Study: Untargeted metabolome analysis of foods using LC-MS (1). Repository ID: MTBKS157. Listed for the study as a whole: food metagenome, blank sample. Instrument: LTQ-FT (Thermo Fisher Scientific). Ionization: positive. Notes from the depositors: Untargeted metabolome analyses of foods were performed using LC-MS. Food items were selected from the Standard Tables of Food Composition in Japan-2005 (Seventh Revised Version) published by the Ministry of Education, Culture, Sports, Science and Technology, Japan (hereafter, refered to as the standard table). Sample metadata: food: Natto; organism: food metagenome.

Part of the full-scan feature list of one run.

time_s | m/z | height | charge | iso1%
811 | 363.197 | 4.2e5 | - | -
811 | 294.118 | 3.9e5 | - | -
811 | 836.378 | 3.4e5 | - | -
811 | 481.133 | 2.2e5 | - | -
815 | 534.240 | 8.8e5 | - | -
815 | 425.212 | 5.7e5 | - | -
815 | 662.325 | 2.2e5 | - | -
815 | 279.101 | 2.0e5 | - | -
819 | 283.129 | 2.3e5 | - | -
827 | 686.247 | 1.5e5 | - | -
831 | 294.144 | 1.9e5 | - | -
835 | 311.123 | 6.0e5 | - | -
835 | 908.448 | 5.2e5 | - | -
835 | 318.202 | 4.3e5 | - | -
835 | 492.212 | 3.2e5 | - | -
835 | 253.118 | 2.8e5 | - | -
835 | 805.396 | 1.9e5 | - | -
835 | 723.836 | 1.6e5 | - | -
839 | 419.286 | 4.5e5 | - | -
839 | 964.822 | 2.9e5 | - | -
839 | 815.293 | 2.5e5 | - | -
839 | 646.411 | 2.3e5 | - | -
839 | 805.388 | 2.2e5 | - | -
839 | 748.638 | 2.1e5 | - | -
843 | 359.228 | 8.7e5 | - | -
843 | 575.377 | 5.2e5 | - | -
843 | 516.310 | 4.9e5 | - | -
843 | 132.102 | 4.2e5 | - | -
843 | 423.259 | 4.2e5 | - | -
843 | 173.128 | 3.7e5 | - | -
843 | 967.406 | 2.0e5 | - | -
843 | 561.194 | 1.7e5 | - | -
843 | 391.237 | 1.4e5 | - | -
843 | 518.462 | 1.3e5 | - | -
847 | 247.111 | 5.5e5 | - | -
847 | 474.218 | 5.2e5 | 1 | 27
847 | 490.323 | 2.7e5 | - | -
847 | 321.165 | 2.2e5 | - | -
847 | 479.212 | 1.7e5 | - | -
847 | 439.181 | 1.4e5 | - | -
847 | 618.270 | 1.3e5 | - | -
851 | 433.302 | 7.7e5 | - | -
851 | 505.275 | 5.3e5 | 1 | 35
851 | 721.321 | 3.4e5 | - | -
851 | 798.321 | 2.7e5 | - | -
851 | 750.201 | 2.5e5 | - | -
851 | 611.280 | 1.4e5 | - | -
854 | 449.260 | 6.0e5 | - | -
854 | 342.155 | 3.7e5 | - | -
858 | 587.375 | 4.7e5 | 1 | 35
858 | 332.181 | 4.5e5 | - | -
858 | 279.134 | 3.9e5 | - | -
858 | 343.197 | 3.8e5 | - | -
858 | 494.236 | 2.5e5 | - | -
862 | 780.388 | 4.6e5 | 1 | 44
862 | 836.351 | 1.8e5 | - | -
862 | 511.238 | 1.7e5 | - | -
862 | 503.174 | 1.6e5 | - | -
866 | 634.319 | 4.9e5 | 1 | 39
866 | 381.176 | 4.6e5 | - | -
866 | 536.238 | 2.3e5 | - | -
866 | 382.162 | 2.0e5 | - | -
866 | 543.276 | 1.6e5 | - | -
866 | 495.259 | 1.4e5 | - | -
866 | 666.305 | 1.3e5 | 1 | 59
871 | 444.245 | 5.7e5 | 1 | 19
871 | 519.239 | 4.4e5 | - | -
871 | 490.242 | 2.6e5 | - | -
871 | 662.336 | 2.6e5 | - | -
871 | 532.297 | 1.9e5 | - | -
871 | 543.280 | 1.9e5 | - | -
871 | 564.285 | 1.8e5 | - | -
871 | 233.113 | 1.4e5 | - | -
875 | 300.191 | 5.2e5 | 1 | 16
875 | 304.132 | 4.5e5 | - | -
875 | 387.223 | 2.6e5 | - | -
875 | 590.256 | 2.6e5 | 1 | 38
878 | 578.249 | 1.5e5 | - | -
882 | 808.299 | 1.9e5 | - | -
882 | 281.113 | 1.7e5 | - | -
890 | 467.178 | 2.5e5 | - | -
890 | 543.132 | 2.2e5 | 1 | 26
899 | 522.202 | 7.6e5 | 1 | 20
903 | 360.149 | 1.5e5 | 1 | 18
915 | 622.254 | 1.9e5 | - | -
974 | 799.295 | 2.0e5 | - | -
974 | 348.159 | 1.6e5 | - | -
978 | 260.160 | 2.2e5 | - | -
1013 | 295.128 | 4.8e5 | - | -
1017 | 332.217 | 5.5e5 | 1 | 17
1065 | 723.302 | 2.0e5 | 1 | 30
1119 | 405.160 | 3.1e5 | - | -
1127 | 303.166 | 3.9e5 | - | -
1127 | 562.949 | 3.0e5 | - | -
1127 | 432.245 | 2.9e5 | - | -
1127 | 374.239 | 2.8e5 | - | -
1127 | 748.638 | 2.2e5 | - | -
1127 | 333.177 | 1.9e5 | - | -
1127 | 674.484 | 1.6e5 | - | -
1131 | 247.129 | 4.4e5 | - | -
1131 | 964.820 | 2.9e5 | - | -
1131 | 317.181 | 2.9e5 | - | -
1131 | 962.241 | 2.7e5 | - | -
1131 | 388.218 | 2.5e5 | - | -
1131 | 614.737 | 2.5e5 | - | -
1131 | 750.202 | 2.4e5 | - | -
1131 | 959.676 | 2.4e5 | - | -
1131 | 516.972 | 2.3e5 | - | -
1131 | 563.830 | 1.9e5 | - | -
1131 | 462.219 | 1.9e5 | - | -
1131 | 1120.607 | 1.9e5 | - | -
1131 | 276.154 | 1.6e5 | - | -
1131 | 374.203 | 1.6e5 | - | -
1131 | 839.153 | 1.5e5 | - | -
1135 | 343.197 | 2.7e5 | - | -
1135 | 610.565 | 1.5e5 | - | -
1139 | 575.303 | 6.4e5 | 1 | 21
1139 | 646.264 | 5.8e5 | - | -
1139 | 701.390 | 4.0e5 | - | -
1139 | 613.823 | 3.3e5 | - | -
1139 | 446.259 | 2.9e5 | - | -
1139 | 527.257 | 2.6e5 | - | -
1139 | 549.248 | 2.4e5 | - | -
1139 | 517.715 | 2.3e5 | - | -
1139 | 560.322 | 1.4e5 | - | -
1143 | 203.139 | 1.1e6 | - | -
1143 | 670.296 | 9.3e5 | - | -
1143 | 554.254 | 6.4e5 | - | -
1143 | 189.123 | 4.2e5 | - | -
1143 | 747.085 | 1.6e5 | - | -
1143 | 481.134 | 1.6e5 | - | -
1147 | 373.280 | 4.9e5 | - | -
1147 | 588.291 | 2.5e5 | - | -
1147 | 173.128 | 2.1e5 | - | -
1150 | 384.222 | 7.2e5 | - | -
1150 | 294.118 | 4.1e5 | - | -
1150 | 132.102 | 3.5e5 | - | -
1150 | 496.249 | 1.5e5 | - | -
1154 | 432.207 | 3.9e5 | - | -
1154 | 263.196 | 2.5e5 | - | -
1158 | 636.269 | 1.1e6 | 1 | 30
1158 | 474.218 | 2.0e5 | - | -
1158 | 303.144 | 1.9e5 | - | -
1158 | 844.415 | 1.3e5 | - | -
1170 | 544.233 | 3.6e5 | - | -
1170 | 788.262 | 2.8e5 | - | -
1170 | 827.324 | 1.5e5 | - | -
1170 | 802.331 | 1.4e5 | - | -
1173 | 1133.372 | 5.5e5 | - | -
1173 | 1118.359 | 4.7e5 | - | -
1173 | 850.281 | 4.3e5 | - | -
1173 | 543.250 | 2.2e5 | - | -
1173 | 486.229 | 1.7e5 | - | -
1173 | 672.334 | 1.4e5 | - | -
1173 | 415.194 | 1.4e5 | - | -
1175 | 529.223 | 3.2e5 | - | -
1175 | 835.270 | 2.7e5 | - | -
1178 | 269.088 | 9.2e5 | - | -
1178 | 471.219 | 3.4e5 | 1 | 24
1178 | 319.150 | 3.4e5 | - | -
1178 | 528.241 | 3.0e5 | - | -
1178 | 535.200 | 2.7e5 | - | -
1181 | 252.109 | 8.5e5 | 1 | 11
1181 | 520.189 | 7.6e5 | 1 | 26
1181 | 487.212 | 2.8e5 | - | -
1181 | 514.225 | 1.4e5 | - | -
1185 | 703.287 | 2.3e5 | - | -
1185 | 522.232 | 1.3e5 | - | -
1189 | 673.314 | 9.9e5 | 1 | 35
1189 | 435.208 | 7.8e5 | 1 | 19
1189 | 737.357 | 3.8e5 | 1 | 31
1194 | 364.207 | 5.4e5 | - | -
1198 | 203.139 | 5.7e5 | - | -
1198 | 456.281 | 3.5e5 | 1 | 23
1198 | 451.239 | 2.8e5 | - | -
1210 | 332.217 | 8.6e5 | 1 | 17
1210 | 286.176 | 1.4e5 | - | -
1214 | 460.240 | 5.3e5 | - | -
1214 | 261.144 | 4.1e5 | 1 | 15
1214 | 723.301 | 2.5e5 | 1 | 33
1214 | 400.219 | 1.3e5 | - | -
1218 | 445.241 | 4.3e5 | - | -
1218 | 281.149 | 1.3e5 | - | -
1222 | 657.317 | 2.4e5 | - | -
1222 | 448.204 | 2.3e5 | - | -
1222 | 630.270 | 1.5e5 | - | -
1226 | 801.372 | 6.0e5 | 1 | 40
1226 | 922.397 | 4.6e5 | 1 | 40
1226 | 835.450 | 4.3e5 | - | -
1226 | 405.234 | 2.4e5 | - | -
1226 | 760.342 | 1.6e5 | - | -
1230 | 348.175 | 1.3e5 | - | -
1233 | 329.181 | 1.0e6 | 1 | 14
1233 | 590.254 | 1.6e5 | - | -
1233 | 449.224 | 1.5e5 | - | -
1233 | 522.201 | 1.4e5 | - | -
1233 | 289.175 | 1.3e5 | - | -
1237 | 219.134 | 7.5e5 | - | -
1237 | 446.224 | 7.3e5 | 1 | 18
1241 | 729.388 | 1.1e6 | 1 | 34
